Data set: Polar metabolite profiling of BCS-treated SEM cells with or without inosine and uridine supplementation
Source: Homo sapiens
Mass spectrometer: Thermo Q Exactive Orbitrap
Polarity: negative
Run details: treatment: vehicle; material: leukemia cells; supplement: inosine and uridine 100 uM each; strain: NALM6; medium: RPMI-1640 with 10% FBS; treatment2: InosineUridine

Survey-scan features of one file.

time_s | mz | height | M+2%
839 | 444.024 | 5.7e4 | -
839 | 221.083 | 3.6e4 | -
839 | 187.072 | 3.4e4 | -
839 | 451.073 | 3.2e4 | -
839 | 244.987 | 2.9e4 | -
840 | 196.977 | 1.7e5 | -
840 | 205.095 | 9.2e4 | -
842 | 131.084 | 6.1e5 | -
842 | 138.095 | 2.0e5 | -
842 | 156.079 | 8.2e4 | -
842 | 369.198 | 5.9e4 | -
842 | 301.050 | 5.9e4 | -
842 | 215.014 | 2.7e4 | -
843 | 442.932 | 3.3e5 | 16
843 | 175.034 | 7.8e4 | -
843 | 356.976 | 6.7e4 | -
843 | 197.997 | 5.3e4 | -
843 | 182.110 | 4.6e4 | -
843 | 171.001 | 3.6e4 | -
843 | 239.141 | 3.6e4 | -
843 | 135.058 | 2.9e4 | -
844 | 174.103 | 5.4e4 | -
844 | 379.206 | 4.8e4 | -
844 | 222.983 | 3.1e4 | -
844 | 165.090 | 3.0e4 | -
844 | 100.004 | 2.9e4 | -
845 | 183.114 | 1.2e6 | -
845 | 226.997 | 4.2e5 | -
845 | 228.994 | 1.6e5 | -
845 | 254.016 | 1.4e5 | -
845 | 563.975 | 4.8e4 | -
845 | 444.965 | 3.5e4 | -
845 | 171.031 | 3.0e4 | -
845 | 169.027 | 2.9e4 | -
846 | 360.477 | 4.4e4 | -
846 | 82.961 | 4.2e4 | -
846 | 330.980 | 3.1e4 | -
846 | 228.161 | 3.0e4 | -
846 | 188.021 | 2.9e4 | -
846 | 461.057 | 2.9e4 | -
848 | 89.024 | 7.9e5 | -
848 | 134.896 | 1.2e5 | -
848 | 208.987 | 7.1e4 | -
848 | 245.087 | 3.8e4 | -
848 | 140.000 | 3.8e4 | -
848 | 111.030 | 3.0e4 | -
849 | 371.462 | 5.6e4 | -
849 | 197.997 | 4.8e4 | -
849 | 721.965 | 3.9e4 | -
849 | 276.932 | 3.1e4 | -
849 | 224.057 | 3.1e4 | -
849 | 228.000 | 3.0e4 | -
849 | 143.036 | 3.0e4 | -
849 | 445.062 | 2.8e4 | -
849 | 218.945 | 2.8e4 | -
850 | 282.993 | 4.2e4 | -
850 | 130.052 | 3.4e4 | -
851 | 274.950 | 5.9e4 | -
851 | 286.912 | 3.6e4 | -
851 | 159.067 | 3.4e4 | -
851 | 465.052 | 3.2e4 | -
851 | 166.052 | 2.9e4 | -
851 | 401.036 | 2.8e4 | -
851 | 265.056 | 2.6e4 | -
852 | 277.056 | 2.4e5 | -
852 | 431.047 | 2.8e4 | -
854 | 259.046 | 2.2e5 | -
854 | 112.939 | 4.5e4 | -
854 | 263.041 | 3.8e4 | -
854 | 305.052 | 3.7e4 | -
854 | 165.032 | 3.3e4 | -
854 | 207.031 | 3.1e4 | -
854 | 199.026 | 3.1e4 | -
855 | 254.982 | 1.3e6 | 4
855 | 116.930 | 5.0e5 | -
855 | 149.010 | 8.5e4 | -
855 | 398.958 | 4.4e4 | -
855 | 187.062 | 4.0e4 | -
856 | 270.976 | 5.6e4 | -
856 | 207.015 | 4.6e4 | -
856 | 537.978 | 3.7e4 | -
856 | 261.025 | 3.3e4 | -
856 | 252.966 | 3.3e4 | -
856 | 206.031 | 3.2e4 | -
856 | 260.918 | 2.7e4 | -
857 | 197.997 | 5.1e4 | -
858 | 272.883 | 2.3e5 | -
858 | 456.024 | 4.6e4 | -
858 | 181.993 | 4.4e4 | -
858 | 609.097 | 3.3e4 | -
858 | 138.003 | 2.9e4 | -
859 | 119.000 | 3.2e5 | -
859 | 117.930 | 7.5e4 | -
859 | 343.031 | 3.7e4 | -
859 | 412.993 | 3.5e4 | -
859 | 190.984 | 3.4e4 | -
859 | 213.041 | 3.0e4 | -
861 | 89.024 | 7.4e5 | -
861 | 273.942 | 4.7e4 | -
861 | 391.982 | 3.1e4 | -
